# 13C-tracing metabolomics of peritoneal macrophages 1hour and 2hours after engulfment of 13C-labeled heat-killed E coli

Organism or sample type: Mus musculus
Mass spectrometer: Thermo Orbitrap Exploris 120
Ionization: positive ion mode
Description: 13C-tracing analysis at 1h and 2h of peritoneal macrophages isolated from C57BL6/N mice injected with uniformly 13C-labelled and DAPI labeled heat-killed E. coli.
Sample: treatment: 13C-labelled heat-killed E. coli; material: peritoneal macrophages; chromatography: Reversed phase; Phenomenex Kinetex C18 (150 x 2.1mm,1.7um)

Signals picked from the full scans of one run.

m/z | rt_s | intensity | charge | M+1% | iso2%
158.962 | 2 | 6.3e5 | - | - | -
119.536 | 2 | 8.9e4 | - | - | -
113.964 | 2 | 9.7e5 | - | - | -
109.023 | 2 | 1.1e5 | - | - | -
113.964 | 3 | 9.4e5 | - | - | -
98.014 | 4 | 2.9e5 | - | - | -
118.528 | 5 | 2.1e5 | - | - | -
77.999 | 5 | 2.2e5 | - | - | -
89.008 | 6 | 1.5e5 | - | - | -
112.018 | 7 | 5.5e5 | - | - | -
102.034 | 7 | 5.2e5 | - | - | -
101.011 | 8 | 5.3e4 | - | - | -
141.114 | 8 | 2.5e5 | - | - | -
112.520 | 8 | 5.3e4 | - | - | -
112.018 | 9 | 5.2e5 | - | - | -
186.956 | 9 | 5.0e5 | - | - | -
100.510 | 9 | 9.0e5 | - | - | -
81.521 | 10 | 8.6e5 | - | - | -
112.018 | 11 | 5.7e5 | - | - | -
100.014 | 11 | 1.4e5 | - | - | -
117.960 | 11 | 7.0e4 | - | - | -
83.038 | 11 | 6.4e4 | - | - | -
100.510 | 12 | 9.3e5 | - | - | -
91.505 | 12 | 2.0e5 | - | - | -
101.012 | 12 | 7.4e4 | - | - | -
119.086 | 12 | 1.9e5 | - | - | -
140.996 | 12 | 6.0e4 | - | - | -
202.078 | 13 | 7.8e5 | - | - | -
99.531 | 13 | 3.0e5 | - | - | -
184.986 | 13 | 4.1e5 | - | - | -
112.018 | 13 | 6.0e5 | - | - | -
100.510 | 14 | 8.9e5 | - | - | -
108.518 | 14 | 1.0e5 | - | - | -
102.034 | 14 | 5.1e5 | - | - | -
176.972 | 14 | 4.8e5 | - | - | -
78.999 | 15 | 5.4e4 | - | - | -
81.521 | 15 | 9.1e5 | - | - | -
90.507 | 15 | 4.8e5 | - | - | -
303.884 | 15 | 9.4e4 | - | - | -
101.012 | 15 | 5.6e4 | - | - | -
119.528 | 16 | 9.2e4 | - | - | -
161.970 | 16 | 7.8e4 | - | - | -
83.038 | 16 | 6.6e4 | - | - | -
110.020 | 17 | 1.2e6 | - | - | -
176.972 | 17 | 5.0e5 | - | - | -
111.522 | 17 | 1.5e5 | - | - | -
148.977 | 18 | 2.3e5 | - | - | -
119.086 | 18 | 2.1e5 | - | - | -
113.017 | 18 | 1.1e5 | - | - | -
202.078 | 19 | 8.0e5 | - | - | -
100.510 | 19 | 8.7e5 | - | - | -
81.521 | 19 | 8.7e5 | - | - | -
112.018 | 19 | 6.0e5 | - | - | -
176.972 | 19 | 5.5e5 | - | - | -
68.994 | 19 | 9.5e4 | - | - | -
90.507 | 20 | 4.6e5 | - | - | -
149.956 | 20 | 8.7e4 | - | - | -
202.078 | 20 | 7.8e5 | - | - | -
79.018 | 20 | 5.3e5 | - | - | -
159.962 | 20 | 5.7e4 | - | - | -
118.528 | 21 | 2.1e5 | - | - | -
148.977 | 23 | 2.7e5 | - | - | -
182.985 | 24 | 8.6e5 | - | - | -
202.078 | 24 | 7.9e5 | - | - | -
154.990 | 24 | 3.7e5 | - | - | -
186.956 | 24 | 7.9e5 | - | - | -
204.967 | 25 | 1.1e5 | - | - | -
130.967 | 25 | 2.4e5 | - | - | -
236.939 | 25 | 7.4e4 | - | - | -
176.972 | 25 | 5.4e5 | - | - | -
81.521 | 26 | 8.9e5 | - | - | -
182.985 | 26 | 8.5e5 | - | - | -
141.114 | 26 | 2.9e5 | - | - | -
128.951 | 26 | 1.9e5 | - | - | -
156.966 | 26 | 1.5e5 | - | - | -
169.977 | 26 | 1.1e5 | - | - | -
186.956 | 26 | 8.1e5 | - | - | -
201.008 | 27 | 3.2e5 | 1 | 7 | -
148.977 | 27 | 2.7e5 | - | - | -
181.996 | 27 | 7.5e4 | - | - | -
159.969 | 27 | 4.0e5 | 1 | 3 | -
99.531 | 27 | 3.1e5 | - | - | -
184.961 | 27 | 6.5e4 | - | - | -
118.528 | 28 | 1.8e5 | - | - | -
219.019 | 28 | 6.0e4 | - | - | -
171.993 | 28 | 3.8e5 | - | - | -
118.086 | 28 | 1.8e5 | 1 | 9 | -
77.999 | 29 | 1.9e5 | - | - | -
146.961 | 29 | 6.7e4 | - | - | -
81.521 | 29 | 8.8e5 | - | - | -
110.020 | 30 | 1.1e6 | - | - | -
176.972 | 30 | 5.8e5 | 1 | 3 | -
97.515 | 30 | 2.9e5 | - | - | -
199.988 | 30 | 3.1e5 | 1 | 5 | -
128.951 | 30 | 1.8e5 | - | - | -
282.910 | 30 | 6.7e4 | - | - | -
100.510 | 31 | 7.9e5 | - | - | -
182.985 | 31 | 8.2e5 | - | - | -
81.521 | 31 | 9.6e5 | - | - | -
246.789 | 31 | 8.2e4 | - | - | -
73.532 | 32 | 3.7e5 | - | - | -
90.009 | 32 | 1.5e5 | - | - | -
153.033 | 32 | 3.1e5 | - | - | -
152.036 | 32 | 6.8e5 | - | - | -
138.108 | 32 | 1.4e5 | - | - | -
156.593 | 33 | 5.2e5 | 2 | 15 | -
142.590 | 33 | 4.2e5 | - | - | -
102.536 | 33 | 4.0e5 | - | - | -
82.014 | 33 | 3.2e5 | - | - | -
333.003 | 33 | 2.8e5 | 1 | 12 | 22
235.000 | 33 | 2.0e5 | - | - | -
90.028 | 33 | 1.4e5 | - | - | -
255.939 | 33 | 1.3e5 | - | - | -
82.039 | 33 | 1.0e5 | - | - | -
70.514 | 33 | 8.5e4 | - | - | -
75.032 | 33 | 8.4e4 | - | - | -
216.632 | 33 | 8.4e4 | - | - | -
104.030 | 33 | 7.7e4 | - | - | -
339.509 | 33 | 7.1e4 | - | - | -
225.911 | 33 | 6.4e4 | - | - | -
271.917 | 33 | 6.1e4 | - | - | -
92.053 | 33 | 6.0e4 | - | - | -
91.028 | 33 | 1.1e6 | - | - | -
265.016 | 33 | 9.1e5 | 1 | 28 | 30
103.561 | 33 | 7.8e5 | - | - | -
100.025 | 33 | 7.8e5 | 1 | 8 | 13
239.967 | 33 | 7.6e5 | 1 | 9 | 11
74.033 | 33 | 5.9e5 | - | - | -
110.542 | 33 | 5.7e5 | - | - | -
146.030 | 33 | 4.8e5 | 1 | 15 | 19
82.022 | 33 | 4.4e5 | - | - | -
111.550 | 33 | 3.9e5 | - | - | -
184.986 | 33 | 3.8e5 | - | - | -
97.992 | 33 | 3.4e5 | - | - | -
92.522 | 33 | 3.3e5 | - | - | -
91.045 | 33 | 3.0e5 | - | - | -
111.010 | 33 | 2.9e5 | - | - | -
96.553 | 33 | 2.8e5 | - | - | -
244.947 | 33 | 2.5e5 | 1 | 19 | -
103.552 | 33 | 2.4e5 | - | - | -
250.960 | 33 | 2.1e5 | 1 | 22 | 26
136.008 | 33 | 2.0e5 | - | - | -
95.546 | 33 | 1.9e5 | - | - | -
103.053 | 33 | 1.9e5 | - | - | -
91.024 | 33 | 1.8e5 | - | - | -
225.987 | 33 | 1.5e5 | - | - | -
103.055 | 33 | 1.5e5 | - | - | -
103.051 | 33 | 1.5e5 | - | - | -
260.010 | 33 | 1.5e5 | - | - | -
227.945 | 33 | 1.4e5 | - | - | -
139.527 | 33 | 1.4e5 | - | - | -
216.950 | 33 | 1.2e5 | - | - | -
280.993 | 33 | 1.2e5 | - | - | -
283.026 | 33 | 1.2e5 | - | - | -
104.062 | 33 | 1.2e5 | - | - | -
260.142 | 33 | 1.2e5 | - | - | -
79.520 | 33 | 1.1e5 | - | - | -
218.984 | 33 | 1.0e5 | - | - | -
224.989 | 33 | 1.0e5 | - | - | -
192.111 | 33 | 9.6e4 | - | - | -
234.961 | 33 | 8.7e4 | - | - | -
92.040 | 33 | 8.2e4 | - | - | -
159.965 | 33 | 8.1e4 | - | - | -
111.043 | 33 | 7.5e4 | - | - | -
143.091 | 33 | 7.0e4 | - | - | -
72.009 | 33 | 7.0e4 | - | - | -
215.145 | 33 | 6.6e4 | - | - | -
260.924 | 33 | 6.4e4 | - | - | -
307.954 | 33 | 6.1e4 | - | - | -
114.972 | 33 | 6.1e4 | - | - | -
219.023 | 33 | 6.1e4 | - | - | -
227.983 | 33 | 5.9e4 | - | - | -
243.922 | 33 | 5.5e4 | - | - | -
187.056 | 33 | 5.4e4 | - | - | -
109.579 | 33 | 1.1e6 | - | - | -
169.046 | 33 | 9.6e5 | 1 | 10 | 14
88.023 | 33 | 5.3e5 | - | - | -
141.051 | 33 | 5.0e5 | 1 | 14 | 19
257.977 | 33 | 4.4e5 | 1 | 13 | -
71.529 | 33 | 4.3e5 | - | - | -
72.028 | 33 | 3.9e5 | - | - | -
84.038 | 33 | 3.8e5 | - | - | -
124.041 | 33 | 3.7e5 | - | - | -
84.960 | 33 | 3.4e5 | - | - | -
111.039 | 33 | 2.8e5 | - | - | -
99.034 | 33 | 1.8e5 | - | - | -
72.081 | 33 | 1.6e5 | - | - | -
168.051 | 33 | 1.6e5 | - | - | -
164.067 | 33 | 1.2e5 | - | - | -
205.119 | 33 | 1.2e5 | - | - | -
118.035 | 33 | 1.2e5 | - | - | -
185.023 | 33 | 1.1e5 | - | - | -
104.542 | 33 | 1.1e5 | - | - | -
92.044 | 33 | 1.0e5 | - | - | -
147.516 | 33 | 1.0e5 | - | - | -
170.066 | 33 | 9.9e4 | - | - | -
162.007 | 33 | 9.9e4 | - | - | -
325.965 | 33 | 9.1e4 | - | - | -
348.981 | 33 | 8.6e4 | - | - | -
80.034 | 33 | 8.0e4 | - | - | -
